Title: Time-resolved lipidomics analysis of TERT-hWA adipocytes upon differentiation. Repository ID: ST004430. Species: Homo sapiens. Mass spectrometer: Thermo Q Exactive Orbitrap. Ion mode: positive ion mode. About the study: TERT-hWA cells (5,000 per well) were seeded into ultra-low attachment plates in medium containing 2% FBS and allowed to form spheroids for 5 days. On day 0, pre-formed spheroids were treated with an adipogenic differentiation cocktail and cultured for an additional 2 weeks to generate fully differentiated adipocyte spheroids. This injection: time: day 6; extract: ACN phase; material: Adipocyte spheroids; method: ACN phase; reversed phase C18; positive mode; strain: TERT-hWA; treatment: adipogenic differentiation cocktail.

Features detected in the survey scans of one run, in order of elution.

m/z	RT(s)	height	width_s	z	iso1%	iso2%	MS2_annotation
733.5192	242	1.9e5	8	2	67	-
367.2273	245	1.1e6	11	1	25	-	C24H31O3+
412.2851	245	4.6e5	16	1	29	-
470.3252	245	2.4e5	11	-	-	-
711.5063	245	2.3e5	11	2	81	-
584.4741	248	5.4e5	11	1	29	-	C30H66NO9+
689.4931	248	2.7e5	11	2	71	-
369.3845	250	3.4e5	16	1	25	-
430.3898	253	1.2e6	14	1	27	-
540.4480	253	6.9e5	14	1	31	-
667.4799	253	3.6e5	11	2	65	-
645.4669	256	3.4e5	11	2	81	-
400.3792	256	2.1e5	14	-	-	-	C24H50NO3+
496.4216	258	8.6e5	14	1	27	-	C26H58NO7+
623.4537	258	4.1e5	11	2	70	-
554.1769	261	6.7e5	13	1	48	31
601.4405	261	5.7e5	11	2	53	-
582.2081	261	2.8e5	13	1	52	31
546.3436	261	2.0e5	8	-	-	-
579.4273	264	5.5e5	13	2	69	-
452.3952	267	7.9e5	16	1	26	-
622.4111	267	2.8e5	13	1	43	-
605.3847	267	2.2e5	11	-	-	-
557.4143	269	5.5e5	13	2	67	-
587.3739	269	2.7e5	11	1	45	-
530.3850	269	2.2e5	11	-	-	-
256.2638	269	2.2e5	24	1	17	-
408.3690	272	8.0e5	19	1	23	-
535.4013	272	5.3e5	11	2	61	-
513.3883	275	5.3e5	13	2	53	-
364.3425	280	5.8e5	16	1	21	-
491.3749	280	4.4e5	11	2	49	-
524.3722	280	4.1e5	19	1	33	-	LPC 18:0, C26H54NO7P [M+H]+
392.3738	280	1.9e5	24	-	-	-
469.3617	282	3.1e5	13	2	55	-
431.3847	288	3.4e5	11	-	-	-
447.3485	288	2.1e5	11	-	-	-
393.2902	291	2.3e5	29	-	-	-
832.6366	291	1.9e5	11	-	-	-
348.3476	291	1.8e5	29	-	-	-
303.2897	291	1.7e5	13	-	-	-
374.2220	293	1.9e5	11	-	-	-
788.6102	296	1.9e5	13	1	49	-	C40H86NO13+
533.7187	296	1.7e5	11	3	89	-
769.5476	299	2.2e5	11	2	62	-
744.5841	301	2.2e5	11	1	36	-
384.3477	301	1.6e5	104	1	25	-
747.5347	304	2.7e5	11	2	86	-
406.3297	304	1.8e5	94	1	27	-	C23H45NNaO3+
431.3848	307	4.6e5	13	-	-	-
725.5215	307	3.6e5	11	2	68	-
408.3101	307	3.3e5	16	1	29	-
700.5576	307	2.0e5	8	-	-	-
703.5085	309	3.9e5	11	2	88	-
681.4951	312	4.7e5	11	2	67	-
656.5313	312	2.2e5	11	-	-	-
659.4821	315	5.1e5	13	2	73	-
358.2508	315	2.1e5	1014	-	-	-
637.4688	317	5.2e5	13	2	66	-
448.3213	317	3.4e5	8	-	-	-
612.5049	317	2.0e5	13	-	-	-
628.1953	322	7.2e5	13	1	57	40
615.4558	322	4.7e5	11	2	76	-
656.2268	322	1.6e5	13	1	57	-
593.4427	325	4.5e5	13	2	77	-
568.4789	325	1.9e5	11	-	-	-
284.2950	328	6.7e5	19	1	22	-
634.4472	328	4.9e5	8	1	49	-
571.4296	328	4.7e5	13	2	63	-
571.3792	328	2.8e5	8	-	-	-
472.3791	328	2.0e5	83	-	-	-
549.4166	333	4.6e5	11	2	57	-
803.5439	336	6.8e5	48	1	56	16
527.4036	336	3.2e5	13	2	54	-
413.2666	338	1.0e7	72	1	27	4
429.2407	338	2.2e6	77	1	27	6
454.2933	338	4.4e5	77	1	30	-
290.8668	338	1.6e5	511	-	-	-
436.3426	341	1.9e7	66	1	29	4	C26H46NO4+
391.2846	341	1.8e7	64	1	27	-
422.3269	341	3.7e5	75	1	27	-
450.3581	341	2.3e5	64	-	-	-
505.3899	341	2.1e5	11	2	59	-
492.4053	344	5.0e5	37	1	32	-
590.3975	344	5.0e5	56	1	38	11
483.3774	344	2.0e5	13	2	53	-
300.8956	346	2.7e5	495	-	-	-
416.3737	349	8.9e6	13	1	25	4
371.3159	349	7.8e6	13	1	24	3	Di(2-ethylhexyl) adipate, C22H42O4 [M+H]+
393.2980	349	5.8e6	13	1	23	3
388.3426	349	3.7e6	13	1	24	3	C22H46NO4+
409.2720	349	7.6e5	13	1	29	-
783.5752	349	5.2e5	11	1	51	-
402.3580	349	3.0e5	13	1	23	-
562.3663	352	3.0e5	48	-	-	-
545.3398	357	3.5e5	54	1	35	-
504.3607	362	3.5e6	53	1	33	6
560.4234	362	2.2e5	56	1	47	-
538.1454	362	2.1e5	40	1	48	26
567.3217	362	1.6e5	54	-	-	-
478.1785	365	2.6e5	46	1	35	22
476.3294	368	2.5e6	53	1	30	5
459.3027	368	7.5e5	53	1	30	6
497.2587	368	2.3e5	53	-	-	-
481.2847	371	8.0e5	48	1	33	6
702.2143	376	5.7e5	13	1	62	44
368.4254	379	4.6e5	35	1	25	-
983.5654	379	2.4e5	19	1	64	28
962.6356	379	1.6e5	19	1	57	-
419.3160	384	1.5e6	56	1	29	4
464.3741	384	1.4e6	67	1	29	5
441.2980	387	1.3e6	59	1	29	5
457.2720	387	3.1e5	53	1	31	-
548.3872	397	1.4e6	11	1	36	-
503.3291	397	9.5e5	11	1	30	-
520.3557	397	6.1e5	8	1	32	-
525.3113	397	2.0e5	8	-	-	-
442.3319	397	1.8e5	45	1	37	-
312.3264	408	2.9e5	21	1	20	-
338.3420	416	9.0e5	13	1	23	-
478.3899	416	6.5e5	45	1	29	6
433.3319	416	6.1e5	37	1	27	-
455.3138	416	5.4e5	37	1	29	-
488.3953	421	2.5e5	24	1	25	15
493.3508	421	2.1e5	19	1	32	-
516.4268	424	2.4e5	16	1	31	-
575.3741	424	1.8e5	11	-	-	-
552.1977	429	8.9e5	27	1	50	31
612.1642	429	2.0e5	21	1	60	48
776.2333	432	4.0e5	11	1	67	55
647.4232	434	1.8e5	11	-	-	-
1159.6862	437	1.7e5	13	1	75	40
702.5081	445	3.0e5	24	1	45	15	PC 30:2, C38H72NO8P [M+H]+
447.3474	448	5.1e6	40	1	31	5
469.3296	448	4.7e6	37	1	30	5
492.4054	448	4.3e6	40	1	33	6
485.3035	448	1.1e6	37	1	30	5
915.6696	448	1.9e5	19	1	54	-
368.8830	453	2.4e5	449	-	-	-
436.8708	461	1.8e5	479	-	-	-
425.3632	466	4.0e5	48	1	29	-
576.4055	466	3.0e5	11	1	43	-
778.5390	466	2.1e5	24	1	51	15	PC 36:6, C44H76NO8P [M+H]+
470.4211	469	3.2e5	45	1	31	-
483.3453	472	5.5e5	35	1	33	7
461.3632	474	5.5e5	35	-	-	-
506.4213	474	5.0e5	35	1	34	6
902.5768	482	2.4e5	16	1	54	-
876.5612	482	1.8e5	13	1	52	-
516.4269	493	4.3e5	21	1	34	-	C29H54O6 [M+NH4]+
521.3823	493	3.4e5	21	1	30	-	C29H54O6 [M+Na]+
850.2523	493	2.5e5	11	1	76	72
544.4581	493	2.2e5	19	1	37	-
686.1831	498	1.7e5	13	1	60	42
462.3622	501	2.6e5	21	1	31	-
467.3173	501	2.2e5	21	1	25	-
490.3931	501	2.0e5	21	1	30	-
654.2477	501	1.7e5	16	1	53	39
626.2163	503	1.3e6	16	1	57	39
692.8355	503	1.8e5	323	-	-	-
678.5076	509	4.4e5	24	1	40	10	PC 28:0, C36H72NO8P [M+H]+
675.5443	509	4.0e5	24	1	41	9	SM 32:1;O2, C37H75N2O6P [M+H]+
847.6043	509	4.0e5	11	1	43	-
553.3905	511	3.1e5	13	1	37	-
531.4085	511	2.3e5	13	1	38	-
701.5601	514	4.6e5	26	1	42	9	SM 34:2;O2, C39H77N2O6P [M+H]+
754.5388	514	2.1e5	24	1	51	-
730.5388	517	8.1e6	26	1	44	12	C40H77NO8P+
704.5232	517	2.5e6	29	1	40	10	C38H75NO8P+
752.5206	522	4.7e5	26	1	45	-	C40H76NO8P [M+Na]+
759.5882	525	4.4e6	13	1	41	11
570.5478	525	1.1e6	13	1	38	7
764.5436	525	8.5e5	13	1	41	12
742.5620	525	5.5e5	13	1	49	-
786.5256	525	4.6e5	13	1	43	-
755.5584	525	3.8e5	16	-	-	-
688.4923	525	3.2e5	13	1	39	-
758.5853	525	2.6e5	13	-	-	-
854.5132	525	1.8e5	13	1	40	-
1194.8202	530	2.3e5	13	1	82	41
756.5550	538	7.4e5	51	1	48	-	PC 34:3, C42H78NO8P [M+H]+
806.5705	541	5.1e5	27	1	52	-	PC 38:6, C46H80NO8P [M+H]+
780.5548	543	7.9e5	27	1	51	-	PC 36:5, C44H78NO8P [M+H]+
689.5602	552	2.7e5	24	1	43	-
924.2714	552	2.0e5	11	1	83	72
904.5924	554	6.2e5	13	1	51	18
909.5477	554	1.6e5	13	-	-	-
718.5391	557	3.8e5	32	1	47	12
744.5548	557	3.4e5	40	1	46	-	C41H78NO8P [M+H]+
762.5291	567	1.7e5	21	1	43	-
752.4894	570	1.0e6	11	1	56	15
353.2477	570	3.3e5	11	1	31	-
547.4000	570	3.1e5	11	1	33	-
544.4580	570	3.0e5	16	1	36	-	C31H58O6 [M+NH4]+
569.3820	570	3.0e5	11	1	32	-
549.4135	570	2.7e5	16	1	32	-	C31H58O6 [M+Na]+
443.2797	570	2.6e5	11	1	31	-
832.5860	570	2.2e5	24	1	54	-	PC 40:7, C48H82NO8P [M+H]+
383.2219	570	1.8e5	11	-	-	-
592.4579	570	1.6e5	11	-	-	-
700.2351	573	6.2e5	13	1	62	45
536.1662	581	1.6e6	19	1	47	32
764.5231	583	1.7e5	16	1	43	-
738.6471	591	1.8e7	22	1	44	11
703.5754	591	4.9e6	22	1	44	10
808.5851	591	2.2e6	24	1	54	-
760.6288	591	2.1e6	19	1	44	11
737.6409	591	7.6e5	22	-	-	-
722.5127	591	4.0e5	14	1	50	-	C41H73NO7P+
758.5694	594	9.8e6	33	1	47	12	C42H81NO8P+
706.5386	594	4.0e6	25	1	43	10	C38H77NO8P+
782.5693	594	2.8e6	22	1	49	-
780.5515	594	9.4e5	27	1	47	-	C42H80NO8P [M+Na]+
725.5574	594	5.7e5	19	1	44	10
728.5210	594	4.0e5	22	1	37	-
828.6161	594	3.4e5	22	1	56	-
834.6007	594	3.1e5	25	1	54	15	PC 40:6, C48H84NO8P [M+H]+
739.5970	594	2.5e5	22	1	45	-
830.5673	594	2.3e5	22	1	50	-
848.5394	594	1.9e5	24	1	49	-
732.5542	597	2.3e7	25	1	45	11
754.5356	597	2.2e6	25	1	42	-
822.5232	597	4.6e5	25	1	51	13
804.5511	597	2.9e5	22	1	47	-
716.5231	600	5.8e5	14	1	44	-	C39H75NO8P+
766.5384	602	4.3e5	19	1	58	-	C43H77NO8P+
690.5074	605	1.1e6	16	1	43	10
740.5227	605	4.9e5	14	1	49	-	C41H75NO8P+
712.4896	605	1.7e5	14	1	41	-
784.5843	608	1.8e6	43	1	49	13
906.6071	608	2.1e5	11	1	46	-
509.5043	621	5.5e5	19	1	33	-	C32H65N2O2+
554.5620	621	2.6e5	16	1	39	-
531.4865	621	2.5e5	16	1	36	-
753.6703	627	5.9e5	27	1	49	-
753.6135	629	1.4e8	24	1	45	12
843.5821	629	3.3e6	19	1	46	13
776.0961	629	1.5e6	16	1	16	-
911.5697	629	6.0e5	22	1	48	11
833.5517	629	3.4e5	22	1	57	35
751.6001	629	3.3e5	24	-	-	-
842.5773	629	1.7e5	19	-	-	-
736.6063	629	1.6e5	19	1	60	-
775.5943	632	1.6e7	22	1	45	11
752.6076	632	8.7e6	24	-	-	-
746.5700	632	1.1e6	30	1	48	18	C41H80NO8P [M+H]+
753.5429	632	1.0e6	22	-	-	-
774.5877	632	1.0e6	19	-	-	-
753.5570	632	8.5e5	19	1	25	-
490.4256	632	8.1e5	14	1	31	-	alpha-TOCHOPHERYL ACETATE, C31H52O3 [M+NH4]+
764.6028	632	7.9e5	16	2	97	-
791.5666	632	7.6e5	24	1	39	12
772.5842	632	7.1e5	33	1	53	-	C43H82NO8P [M+H]+
979.5579	632	2.7e5	24	1	50	-
775.0936	632	2.3e5	16	-	-	-
860.5708	632	2.1e5	19	1	47	-
519.4597	632	2.0e5	14	-	-	-
810.0881	632	1.8e5	16	-	-	-
1151.8956	632	1.7e5	13	2	94	-
1047.5473	632	1.6e5	24	1	57	-
518.4573	635	3.5e5	16	-	-	-
753.7049	635	3.0e5	24	1	42	-
716.5592	635	2.8e5	35	-	-	-	C40H78NO7P [M+H]+
768.5493	635	1.9e5	22	-	-	-
717.5904	635	1.8e5	25	1	48	-
720.5538	638	4.9e5	30	1	49	12	C39H79NO8P+
711.5668	640	1.7e6	17	1	43	10
724.5282	643	1.3e6	16	1	45	12	C41H75NO7P+
790.5589	643	5.4e5	22	-	-	-
746.5105	646	1.9e5	16	1	40	-
663.4541	649	3.2e7	14	1	46	11	Tris(2,4-di-tert-butylphenyl)phosphate, C42H63O4P [M+H]+
708.5117	649	3.1e7	16	1	50	13
680.4806	649	3.0e7	14	1	47	12
685.4356	649	1.5e7	16	1	46	11
764.5736	649	6.5e6	14	1	53	16
750.5604	649	2.3e6	14	1	58	16
736.5431	649	1.6e6	14	1	54	13
723.5092	649	1.2e6	14	-	-	-
726.4624	649	1.1e6	14	1	49	-
778.5900	649	4.3e5	11	1	59	-
745.4935	649	1.7e5	11	-	-	-
701.4098	651	3.1e6	16	1	50	15
694.4960	651	1.0e6	16	1	52	13
722.5302	651	4.0e5	16	-	-	-
784.5290	651	2.4e5	14	1	51	-
1075.7131	651	2.4e5	14	1	67	-
796.5644	651	1.9e5	14	-	-	-
680.5417	651	1.7e5	11	-	-	-
721.5075	651	1.7e5	14	-	-	-
610.1847	654	8.0e6	13	1	57	39
550.2186	673	2.0e5	16	1	47	-
786.6016	676	8.1e6	29	1	49	14	PC 36:2, C44H84NO8P [M+H]+
808.5837	676	6.5e5	32	1	48	-
537.3958	676	4.1e5	16	1	26	-
731.4688	676	2.5e5	11	1	54	-
750.5444	676	2.4e5	13	1	52	-
532.4405	676	1.9e5	16	-	-	-
560.5024	678	3.3e5	13	1	37	-
538.5204	678	3.2e5	13	1	36	-	Cer 34:1;O2, C34H67NO3 [M+H]+
760.5862	681	1.5e7	29	1	47	12	C42H82NO8P [M+H]+
782.5681	681	1.2e6	27	1	49	-	C42H82NNaO8P+
744.5557	681	6.3e5	16	1	45	-
850.5554	681	2.5e5	27	1	55	-
810.6016	684	7.1e5	29	1	53	-	PC 38:4, C46H84NO8P [M+H]+
718.5398	686	7.9e5	19	1	43	-
756.5528	686	3.2e5	32	1	46	-
734.5708	689	4.3e6	35	1	44	11
768.5551	692	7.1e5	16	1	50	14
731.6075	692	2.2e5	27	1	43	-	SM 36:1;O2, C41H83N2O6P [M+H]+
752.5605	702	1.8e5	19	-	-	-
610.6255	713	1.7e5	16	1	45	-
1096.0472	713	1.6e5	11	1	81	-
537.5363	716	1.3e7	16	1	38	7
559.5181	716	7.1e6	16	1	37	7
582.5940	716	5.1e6	16	1	40	8
638.6568	716	8.3e5	16	1	41	9
575.4921	716	5.7e5	16	1	36	-
624.6411	716	2.8e5	19	1	45	-
568.5786	716	1.9e5	19	-	-	-
452.3226	718	4.4e5	1902	-	-	-
684.2040	721	1.3e7	13	1	66	50
774.6016	726	3.1e5	46	-	-	-
752.5601	732	7.7e5	16	1	47	11	C43H79NO7P+
702.5439	732	3.3e5	19	1	47	-
744.5911	734	2.4e5	38	1	49	-
679.4318	737	1.8e5	14	1	48	-
744.1710	740	4.2e5	19	1	66	53
624.2374	753	3.9e6	16	1	59	40
746.6066	753	2.9e5	46	1	50	-
814.6333	764	2.5e5	43	1	51	26	PC 38:2, C46H88NO8P [M+H]+
811.6699	772	2.2e5	43	1	48	-
746.5705	775	4.0e5	19	1	49	-
788.6174	780	1.4e6	40	1	49	14	C44H86NO8P [M+H]+
548.5048	788	1.7e7	16	1	39	7	C35H66NO3+
569.4339	788	6.5e6	19	1	36	8
576.5358	788	5.2e6	19	1	41	8
553.4600	788	2.3e6	19	1	38	9
475.4155	788	5.2e5	16	1	34	-
562.5206	788	2.6e5	19	1	33	-
531.4783	788	2.2e5	19	1	45	-
758.2227	794	7.4e6	16	1	71	55
565.5677	810	6.4e6	16	1	40	8	C36H73N2O2+
587.5494	810	3.8e6	19	1	40	8
610.6255	810	2.2e6	16	1	41	9
666.6882	810	3.8e5	19	1	47	-
603.5234	810	3.1e5	16	1	42	-
643.5281	810	2.6e5	16	1	48	-
638.5727	810	1.9e5	16	1	45	-
818.1897	815	2.1e5	19	1	66	67
617.5126	818	1.7e5	19	1	42	-
698.2560	831	7.1e6	16	1	67	50
726.2874	831	1.9e5	16	1	69	49
813.6856	852	3.9e5	62	1	55	16	SM 42:2;O2, C47H93N2O6P [M+H]+
832.2417	863	2.1e6	13	1	76	66
647.4597	866	3.9e6	16	1	47	11
787.6699	879	1.8e5	48	1	58	-
772.2748	901	2.9e6	16	1	74	58
593.5989	903	1.2e6	22	1	42	9
615.5808	903	7.5e5	22	1	40	11
638.6569	903	3.7e5	22	1	47	-
906.2606	922	5.2e5	13	1	87	85
846.2936	962	5.2e5	16	1	81	67
815.7013	978	2.4e5	59	-	-	-	SM 42:1;O2, C47H95N2O6P [M+H]+
980.2795	978	2.1e5	13	1	93	77
1055.2992	1028	1.8e5	13	1	74	57
1129.3186	1076	1.7e5	11	1	92	59
351.0997	1087	2.8e5	948	-	-	-
359.2408	1135	1.9e5	835	-	-	-
498.9020	1164	9.2e5	959	-	-	-
634.8770	1167	4.3e5	945	1	13	-
705.5834	1180	1.6e5	21	1	56	-
430.9144	1183	1.4e6	966	-	-	-
556.8608	1183	4.4e5	961	-	-	-
702.8644	1188	3.0e5	895	-	-	-
566.8896	1193	6.1e5	953	-	-	-
905.7578	1236	1.9e5	19	1	55	-
900.8029	1236	1.8e5	19	1	72	26
760.8231	1238	2.1e5	865	-	-	-
874.7866	1244	2.5e5	19	1	58	-
879.7420	1244	2.5e5	21	1	56	-
770.8519	1244	2.3e5	852	-	-	-
692.8357	1265	2.8e5	953	-	-	-
317.1153	1273	2.2e5	926	-	-	-
907.7737	1289	3.4e5	19	1	59	-
902.8180	1289	3.2e5	19	1	65	20	TG 54:3, C57H104O6 [M+NH4]+
876.8023	1299	2.8e5	19	1	64	-	TG 52:2, C55H102O6 [M+NH4]+
881.7577	1299	2.2e5	24	1	66	-
546.8321	1305	1.8e5	977	-	-	-
624.8482	1334	3.3e5	956	-	-	-
314.2693	1459	1.9e5	1064	-	-	-
354.2855	1512	3.8e5	896	-	-	-
318.1914	1617	2.1e5	859	-	-	-
475.4155	1620	1.7e5	368	-	-	-
255.2322	1625	2.1e5	920	-	-	-
548.5047	1628	3.7e6	532	1	38	-	C35H66NO3+
277.1286	1628	5.7e5	896	-	-	-	Triethyl citrate, C12H20O7 [M+H]+
259.1908	1628	5.4e5	837	-	-	-
361.2225	1633	4.0e5	742	-	-	-	Tributyl citrate, C18H32O7 [M+H]+
272.1860	1633	2.6e5	893	-	-	-
255.1595	1636	3.2e5	726	-	-	-
